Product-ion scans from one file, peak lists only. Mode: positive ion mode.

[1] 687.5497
- dominant: 687.5520
- major: 57.0692 / 64.9757 / 112.0428 / 431.0832 / 437.0174 / 494.9724 / 553.3252 / 655.0237
- minor: 667.0647

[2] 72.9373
- dominant: 44.0497
- major: 42.0343 / 45.0340 / 45.0531 / 55.9345 / 72.9367
- minor: 43.0176 / 44.9972 / 55.0535

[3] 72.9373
- dominant: 45.0335 / 55.9347 / 72.9367
- major: 43.0194 / 45.0525
- minor: 46.0437

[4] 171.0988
- dominant: 53.9473 / 96.9388 / 156.0652
- major: 52.9461 / 72.0421 / 93.9637 / 97.9372 / 137.9643 / 140.8893
- minor: 111.1514

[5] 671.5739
- dominant: 671.5715
- minor: 303.2288
- trace: 105.0416 / 116.0207 / 149.1334 / 177.1587 / 304.2308 / 369.3453 / 400.8312 / 654.4366

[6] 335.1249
- dominant: 335.1257
- major: 64.9783 / 109.1021 / 154.9884 / 247.1699 / 283.2546 / 305.0311 / 307.2252
- minor: 88.9769 / 228.8979

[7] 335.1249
- dominant: 335.1246
- major: 58.0740 / 75.0434 / 195.8795 / 316.2621
- minor: 219.1656 / 267.0644 / 289.1519 / 289.7833 / 302.9053

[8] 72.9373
- dominant: 44.0498 / 45.0338 / 55.9346
- major: 43.0170 / 45.0533 / 58.0649 / 72.9381
- minor: 42.0332 / 43.0532 / 70.0657

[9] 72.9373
- dominant: 45.0335 / 55.9343
- major: 42.0345 / 43.0179 / 44.9974 / 72.9364
- minor: 43.0399 / 44.0493

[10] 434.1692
- dominant: 237.0775
- major: 163.0602
- minor: 57.0694 / 85.0998 / 200.9494 / 238.0797 / 289.0981 / 311.0925

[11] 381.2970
- dominant: 57.0692 / 175.1101
- major: 64.9780 / 134.9994 / 139.0738 / 305.1628 / 311.1504
- minor: 184.9998

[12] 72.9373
- dominant: 44.0496 / 45.0338 / 55.9343 / 72.9379
- major: 41.0386 / 45.0530
- minor: 43.0184

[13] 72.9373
- dominant: 44.0498 / 45.0338 / 55.9350 / 72.9366
- major: 41.0390 / 45.0528 / 55.0553
- minor: 56.0509 / 58.0183 / 58.0400

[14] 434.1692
- dominant: 237.0779
- major: 163.0613 / 238.0809
- minor: 64.9771 / 207.0649

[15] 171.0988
- dominant: 55.0549 / 61.0403 / 93.9792 / 94.9746 / 109.0719
- major: 52.9399 / 70.9410 / 96.9351 / 130.0636
- minor: 109.0926

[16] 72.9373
- dominant: 45.0336 / 72.9370
- major: 41.0384 / 42.0334 / 44.0488 / 44.9973 / 55.9336
- minor: 45.0534
- trace: 43.0375 / 45.2087

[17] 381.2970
- dominant: 381.2948
- major: 64.9780 / 73.0374 / 90.9764 / 97.1020 / 155.0830 / 288.9050 / 338.1714
- minor: 100.1140 / 247.2391

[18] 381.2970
- dominant: 381.3004
- major: 125.1342 / 217.0450
- minor: 57.0683 / 72.0802 / 177.9182 / 202.9462 / 293.1280 / 306.8759 / 323.2685

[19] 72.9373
- dominant: 55.9343 / 72.9371
- major: 43.0175 / 43.0549 / 45.0325 / 45.0484
- minor: 44.0129

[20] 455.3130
- dominant: 455.3125
- minor: 64.9794 / 90.9767 / 102.0631 / 171.0030 / 220.9339 / 251.9077 / 342.1784 / 409.7914 / 423.1721

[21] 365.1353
- dominant: 365.1335
- minor: 64.9767 / 90.9758 / 188.9963 / 234.9209 / 243.0968 / 276.7933 / 320.1097
- trace: 88.1003 / 333.2806

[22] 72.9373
- dominant: 72.9372
- major: 45.0341 / 55.0539 / 55.9344
- minor: 43.0375 / 44.0502 / 45.0146 / 56.0589 / 70.0654
- trace: 42.0329

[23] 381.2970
- dominant: 381.2943
- major: 100.1122 / 174.0955 / 253.0676 / 261.1070 / 279.1468 / 339.0611
- minor: 90.9777 / 124.9894 / 246.2287

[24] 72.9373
- dominant: 55.9343 / 72.9372
- major: 41.0392 / 42.0343 / 44.0126 / 44.0499 / 45.0341
- minor: 57.5685
- trace: 45.6516

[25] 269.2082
- dominant: 71.0870 / 83.0858 / 269.2059
- major: 72.0885 / 73.0521 / 97.1024 / 171.1115 / 175.8651 / 251.7884
- minor: 251.1700

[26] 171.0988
- dominant: 53.9478 / 97.9389 / 98.9596 / 137.9660
- major: 43.0198 / 71.0476 / 79.9516 / 94.9659
- minor: 96.9352 / 97.9718

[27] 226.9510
- dominant: 90.9764
- major: 167.0166
- minor: 46.9865 / 57.0354 / 121.1018 / 197.0295

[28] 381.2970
- dominant: 381.2940
- major: 109.1000 / 111.1138 / 241.1527
- minor: 235.0509 / 235.8303 / 313.1800 / 321.1551 / 365.2728
- trace: 159.0742

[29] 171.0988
- dominant: 51.9401 / 52.9486 / 87.9436 / 126.1065 / 141.0678
- major: 57.0685 / 93.9710 / 94.9743 / 111.0803
- minor: 86.0957

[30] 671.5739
- dominant: 671.5731
- minor: 45.0345 / 303.2312 / 304.2338 / 323.1385 / 397.8930 / 467.8087
- trace: 477.7763 / 639.0358 / 651.1357

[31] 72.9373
- dominant: 55.9334 / 72.9369
- major: 45.0332 / 45.0533
- minor: 44.0473 / 57.0460 / 70.0661

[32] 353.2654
- dominant: 57.0708 / 72.0802 / 73.0855 / 90.9784
- major: 210.1829 / 216.8897 / 227.8519 / 291.8008 / 308.2685 / 322.0290

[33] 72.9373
- dominant: 55.9348 / 72.9366
- major: 43.0181 / 44.0499 / 45.0343
- minor: 44.9969 / 45.0142 / 55.0536 / 57.0567 / 71.0693

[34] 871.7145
- dominant: 871.7140
- trace: 233.1591 / 260.9479 / 336.9244 / 632.9412 / 647.8448 / 668.8012 / 735.7501 / 791.0485 / 804.5427

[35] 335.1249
- dominant: 335.1264
- major: 69.0708 / 88.9780 / 212.8736 / 275.1594 / 307.1000
- minor: 90.9759 / 165.1231 / 259.2591 / 289.1339

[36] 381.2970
- dominant: 381.3016
- major: 173.0925 / 261.1114 / 266.9883 / 305.9377 / 335.2552 / 366.1676
- minor: 135.0022 / 197.9771 / 214.8970

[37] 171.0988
- dominant: 55.0188 / 94.9747 / 97.9394
- major: 52.9461 / 53.9374
- minor: 45.0329 / 55.0413 / 97.9753 / 137.9632

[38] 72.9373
- dominant: 45.0340 / 72.9373
- major: 41.0389 / 42.0348 / 43.0179 / 45.0536 / 55.9345
- minor: 43.0012 / 44.0504 / 58.0601

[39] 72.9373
- dominant: 55.9348 / 72.9371
- major: 44.0509 / 45.0336 / 45.0537 / 55.0546
- minor: 41.0402 / 43.0185 / 56.0563 / 57.0354

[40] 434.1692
- dominant: 237.0791
- major: 163.0610
- minor: 57.0708 / 90.9768 / 149.0210 / 238.0786 / 281.0509 / 385.1153

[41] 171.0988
- dominant: 51.9391 / 93.0575
- major: 41.0379 / 70.9413 / 93.9660 / 96.9283 / 97.9374 / 98.9587 / 126.1259 / 140.8923

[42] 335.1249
- dominant: 335.1237
- major: 228.9809
- minor: 171.0010 / 219.1346
- trace: 97.0993 / 171.0325 / 227.9860 / 249.1181 / 304.1060 / 317.2037

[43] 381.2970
- dominant: 381.2976
- major: 88.9767 / 212.1627
- minor: 71.0858 / 100.1102 / 146.9082 / 191.1042 / 297.2856
- trace: 322.2839 / 349.2335

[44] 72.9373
- dominant: 72.9371
- major: 44.0136 / 45.0335 / 55.9348
- minor: 43.0183 / 44.0498

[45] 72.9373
- dominant: 44.0498 / 45.0342 / 55.9349 / 72.9371
- minor: 42.0333 / 43.0173 / 46.0661

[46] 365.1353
- dominant: 365.1361
- major: 307.2675
- minor: 90.9767 / 185.0410 / 203.0554 / 204.0206 / 243.0909 / 267.0778 / 321.2003 / 329.3230

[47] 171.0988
- dominant: 97.9386
- major: 79.9521 / 96.9381 / 98.0937 / 107.0036
- minor: 68.9352 / 144.0768

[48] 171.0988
- dominant: 93.9732 / 96.9360 / 156.0898
- major: 43.0535 / 52.9482 / 59.0479 / 84.9339 / 94.9791 / 113.1122
- minor: 139.0702

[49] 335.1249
- dominant: 335.1266
- major: 64.9785 / 85.1007 / 191.0608 / 317.1539
- minor: 137.0558 / 228.9823 / 258.9849 / 303.1981 / 303.2252

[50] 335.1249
- dominant: 335.1240
- major: 137.1334 / 273.2411
- minor: 64.9775 / 90.9770 / 263.0630 / 303.1605
- trace: 228.9711 / 234.0877

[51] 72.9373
- dominant: 55.9346
- major: 41.0389 / 43.0169 / 44.0494 / 45.0325 / 72.9367
- minor: 42.0345 / 42.9992 / 45.0518

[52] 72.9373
- dominant: 55.9342 / 72.9366
- major: 42.0337 / 44.0493 / 45.0333
- minor: 44.9965 / 56.3654 / 57.0321 / 57.0555 / 58.0665

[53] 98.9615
- dominant: 80.9743
- major: 45.0532 / 70.9410
- minor: 55.9326

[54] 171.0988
- dominant: 55.0543 / 86.0952 / 97.9363
- minor: 55.0755 / 70.9418

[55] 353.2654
- dominant: 80.9487 / 90.9772 / 100.1125 / 308.2620 / 353.2610
- major: 71.0885 / 151.0732 / 285.8638 / 289.1750 / 310.3443

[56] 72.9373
- dominant: 55.9345 / 72.9371
- major: 43.0180 / 44.0494 / 45.0170 / 45.0337
- minor: 45.0525 / 45.2136
- trace: 44.1975

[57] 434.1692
- dominant: 237.0776
- minor: 57.0693 / 58.0718 / 71.0826 / 136.0822 / 163.0586 / 238.0775 / 273.9442 / 385.1138

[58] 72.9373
- dominant: 45.0343 / 72.9372
- major: 43.0176 / 45.0520 / 55.9342
- minor: 41.0378 / 42.0330 / 44.0482 / 44.9766

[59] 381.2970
- dominant: 381.2951
- major: 73.0404 / 193.0830 / 230.8860
- minor: 71.0476 / 147.0775 / 196.1217 / 338.2006 / 339.1436 / 348.1222

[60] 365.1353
- dominant: 365.1335
- minor: 46.0663 / 64.9781 / 225.1098 / 257.2246 / 262.2077 / 293.1340 / 307.1469 / 307.2709
- trace: 301.2670

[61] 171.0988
- dominant: 52.9480 / 97.9350
- major: 55.0535 / 79.9514 / 94.9666
- minor: 52.9803 / 73.0858

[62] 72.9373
- dominant: 45.0338 / 72.9372
- major: 41.0385 / 43.0179 / 44.0495 / 55.9342
- minor: 42.0339 / 44.0128 / 57.0569
- trace: 43.5339

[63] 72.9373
- dominant: 42.0341 / 44.0498 / 45.0340 / 72.9368
- major: 41.0387 / 43.0187 / 55.9337 / 56.0495
- minor: 44.0128 / 70.3647

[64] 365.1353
- dominant: 365.1352
- major: 90.9766 / 301.2942
- minor: 185.0382 / 211.0922 / 228.8885 / 231.8025 / 240.2284 / 274.7933 / 307.2619

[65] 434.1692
- dominant: 237.0780
- major: 163.0591
- minor: 220.9310 / 238.0811

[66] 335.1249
- dominant: 335.1232
- major: 62.9834 / 228.9052 / 291.1870
- minor: 90.9776 / 149.0189 / 184.8978 / 258.9979 / 289.1802 / 303.2362

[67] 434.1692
- dominant: 237.0786
- major: 163.0579
- minor: 57.0697 / 149.0220 / 238.0798

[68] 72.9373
- dominant: 45.0337 / 55.9344 / 72.9371
- minor: 41.0377 / 42.0338 / 43.0544 / 44.0483 / 44.1386

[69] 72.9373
- dominant: 45.0344 / 55.9345 / 72.9370
- major: 41.0388 / 55.0552
- minor: 42.0355 / 44.0501

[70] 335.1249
- dominant: 335.1209
- major: 64.9773 / 84.9590 / 91.0544
- minor: 303.2234 / 315.1806
- trace: 267.8117

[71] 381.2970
- dominant: 381.2917
- major: 46.0290 / 46.0647 / 57.0708 / 123.0429 / 186.8829 / 204.0267 / 293.8861 / 349.2321
- minor: 119.0820

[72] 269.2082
- dominant: 93.0708 / 269.2076
- major: 64.9778 / 73.0403 / 97.0994 / 167.1393 / 191.0116 / 226.2486
- minor: 69.0681 / 127.0989

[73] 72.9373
- dominant: 45.0333 / 55.9342 / 72.9367
- major: 41.0388 / 43.0185 / 44.0496 / 46.0659
- minor: 56.0492
- trace: 45.2118

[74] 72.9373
- dominant: 55.9349 / 72.9372
- major: 43.0182 / 44.0489 / 45.0337 / 45.0529

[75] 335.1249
- dominant: 335.1261
- major: 90.9742 / 127.0537 / 149.0183 / 163.0861 / 164.8757 / 239.8838 / 277.1748 / 303.2180 / 317.1854

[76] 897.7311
- dominant: 897.7294
- trace: 98.0955 / 226.9518 / 227.0553 / 362.9078 / 560.6949 / 608.8320 / 625.8654 / 791.0469 / 834.7957

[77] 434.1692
- dominant: 237.0788
- major: 163.0617 / 238.0785
- minor: 229.9414 / 243.1153

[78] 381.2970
- dominant: 73.0414 / 381.2942
- major: 176.9222 / 240.9606 / 349.0674
- minor: 271.1223 / 289.7895 / 299.1414 / 349.1948 / 350.1824

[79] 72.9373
- dominant: 55.9349 / 72.9372
- major: 43.0191 / 44.0500 / 45.0337
- minor: 41.0385 / 44.0119 / 56.2102
- trace: 45.5014

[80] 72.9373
- dominant: 72.9371
- major: 44.0507 / 45.0343 / 55.9341
- minor: 42.0341 / 42.9997 / 45.0546
- trace: 41.1612 / 45.1964 / 56.3258

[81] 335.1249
- dominant: 335.1228
- major: 64.9789 / 99.1175 / 105.0666 / 173.0502 / 315.1941
- minor: 51.9384 / 290.9350 / 299.0996 / 303.1367

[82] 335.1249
- dominant: 335.1250
- major: 215.1223 / 225.0932 / 289.0007
- minor: 100.1123 / 140.0761 / 229.9041 / 231.0753
- trace: 147.1187 / 258.9880

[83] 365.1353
- dominant: 365.1341
- major: 262.2153
- minor: 74.0964 / 126.0494 / 127.0366 / 141.1015 / 237.1068 / 259.9580 / 271.1264 / 319.2732

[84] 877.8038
- dominant: 578.5197 / 604.5371 / 877.8023
- major: 577.5186 / 579.5234 / 603.5327
- minor: 64.9798 / 95.0853 / 578.4598 / 605.5381

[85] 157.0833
- dominant: 52.9480 / 96.9377
- major: 57.0693 / 58.0634 / 92.9640 / 100.9301 / 128.0571
- minor: 68.9422 / 111.0884

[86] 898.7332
- dominant: 898.7293
- trace: 40.9605 / 107.9672 / 227.1281 / 228.0225 / 378.8938 / 676.8810 / 716.7758 / 830.5571 / 866.9747

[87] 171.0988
- dominant: 68.9352 / 72.9374 / 94.9733
- major: 78.9507 / 124.0132
- minor: 68.9615 / 72.9673 / 91.0688 / 93.9720 / 128.0601

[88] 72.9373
- dominant: 44.0497 / 45.0337 / 72.9374
- major: 41.0394 / 55.9344 / 56.0492
- minor: 44.0130 / 44.9966 / 45.0523 / 70.0661

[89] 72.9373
- dominant: 55.9347 / 72.9368
- major: 41.0389 / 43.0180 / 44.0489 / 45.0337 / 57.0575
- minor: 46.0664
- trace: 44.4521 / 56.0488

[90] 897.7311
- dominant: 897.7305
- trace: 46.0650 / 200.9503 / 226.9490 / 251.1199 / 479.3259 / 783.2602 / 819.5955 / 830.7557 / 830.8189

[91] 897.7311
- dominant: 897.7282
- trace: 200.9478 / 321.2340 / 429.0876 / 498.8812 / 615.7883 / 693.7787 / 705.2503 / 793.6993 / 860.0046

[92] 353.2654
- dominant: 72.0806 / 80.9477 / 308.2627
- major: 83.0834 / 90.0890 / 90.9751 / 189.0137 / 189.0682 / 234.8064 / 239.0890

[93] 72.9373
- dominant: 45.0343 / 55.9345 / 72.9376
- major: 41.0385 / 42.0346
- minor: 45.0576

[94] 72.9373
- dominant: 44.0501 / 55.9345 / 72.9370
- major: 44.0144 / 45.0325
- minor: 41.0385 / 43.0184 / 45.0523 / 46.0640 / 70.0636

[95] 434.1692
- dominant: 237.0787
- major: 163.0611
- minor: 74.0967 / 85.1007 / 89.0394 / 90.9757 / 238.0759 / 365.1257

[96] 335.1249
- dominant: 335.1241
- minor: 45.0336 / 93.0613 / 198.9286 / 229.7925 / 239.0113 / 266.9283 / 279.0455
- trace: 258.9866 / 303.1546

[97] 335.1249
- dominant: 335.1266
- major: 57.0323 / 109.1023 / 179.0612 / 258.9404 / 317.2483
- minor: 90.9751 / 227.1014 / 231.0552 / 250.1072

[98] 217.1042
- dominant: 47.0325 / 55.9345 / 80.9506 / 83.0465 / 113.0446 / 156.8682 / 184.8621 / 217.1026
- major: 57.0704 / 64.9759

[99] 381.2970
- dominant: 117.9592 / 381.2968
- major: 123.1153 / 276.0687 / 327.1492 / 351.7294 / 364.3136
- minor: 197.0436 / 235.2596 / 267.3273

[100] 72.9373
- dominant: 44.0497 / 55.9346 / 72.9375
- major: 41.0385 / 42.0338 / 45.0338 / 45.0532
- minor: 43.0178 / 43.0307 / 44.3340

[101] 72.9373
- dominant: 44.0503 / 45.0336 / 55.9344 / 72.9368
- major: 41.0399
- minor: 44.0110 / 45.2589 / 56.0492

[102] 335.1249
- dominant: 335.1258
- minor: 89.0602 / 90.9751 / 145.9571 / 170.8656 / 170.9930 / 201.1002 / 305.1739
- trace: 170.8999 / 261.0139

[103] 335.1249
- dominant: 335.1225
- major: 169.1031 / 290.1882 / 293.1774 / 303.1516
- minor: 123.1117 / 305.0345
- trace: 195.1768 / 303.2751

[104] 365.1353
- dominant: 365.1356
- major: 90.9745 / 126.0506 / 185.0409 / 203.0495 / 243.0921 / 261.1488 / 299.2683 / 307.2628 / 346.8665

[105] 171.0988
- dominant: 53.9393 / 55.0560 / 59.0298 / 72.9360 / 98.9319 / 114.9597
- major: 75.0260 / 94.9733 / 97.9346 / 143.0813

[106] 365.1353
- dominant: 365.1340
- minor: 109.1012 / 123.1150 / 193.1191 / 301.2476
- trace: 109.1216 / 242.8696 / 243.0955 / 319.2019 / 347.0786

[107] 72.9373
- dominant: 55.9343 / 72.9365
- major: 44.0496 / 45.0335
- minor: 41.0386 / 56.0483 / 58.0638

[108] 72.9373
- dominant: 55.9347 / 72.9374
- major: 42.0340 / 44.0493 / 45.0338 / 57.0356
- minor: 43.0174 / 43.0340 / 45.0157 / 45.0527

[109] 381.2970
- dominant: 73.0415 / 137.0770 / 381.2992
- major: 142.0293 / 156.8889 / 218.9029 / 309.3861
- minor: 266.9126 / 275.1617 / 308.8292

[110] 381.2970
- dominant: 381.2971
- major: 100.1132
- minor: 113.0576 / 163.1472 / 167.0271 / 265.1435 / 267.1196 / 268.8120 / 277.9482 / 313.1854

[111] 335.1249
- dominant: 335.1232
- minor: 91.0503 / 173.0509
- trace: 64.9747 / 113.1063 / 171.1052 / 190.0495 / 299.2614

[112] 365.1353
- dominant: 365.1342
- major: 235.1492
- minor: 64.9762 / 90.9768 / 92.9787 / 163.0702 / 185.0363 / 286.3033 / 289.1342
- trace: 270.8822

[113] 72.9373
- dominant: 55.9345 / 72.9374
- major: 42.0337 / 44.0501 / 45.0343 / 56.0495
- minor: 45.0149 / 58.0236

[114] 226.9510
- dominant: 90.9765
- minor: 57.0709 / 64.9774 / 71.0865 / 73.0395 / 109.0608 / 115.0484 / 121.0997 / 133.0979 / 167.0195

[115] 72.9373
- dominant: 44.0501 / 72.9372
- major: 43.0177 / 45.0335 / 55.9338
- minor: 41.0373 / 42.0338 / 43.0004 / 45.0553

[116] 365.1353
- dominant: 365.1360
- major: 126.0540 / 185.0364 / 284.1332 / 307.2694
- minor: 150.0235 / 203.0516 / 262.2119 / 319.1318 / 332.9662

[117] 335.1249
- dominant: 335.1232
- major: 64.9777 / 303.2295 / 333.1457
- minor: 98.0579 / 100.1071 / 261.2150 / 303.1308

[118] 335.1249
- dominant: 335.1214
- major: 90.9770 / 147.1175 / 201.1250 / 274.1325
- minor: 91.0557 / 101.0007 / 157.0985 / 205.2262
- trace: 147.1624

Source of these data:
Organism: Homo sapiens
Mass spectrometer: 6545 Q-TOF LC/MS
Study: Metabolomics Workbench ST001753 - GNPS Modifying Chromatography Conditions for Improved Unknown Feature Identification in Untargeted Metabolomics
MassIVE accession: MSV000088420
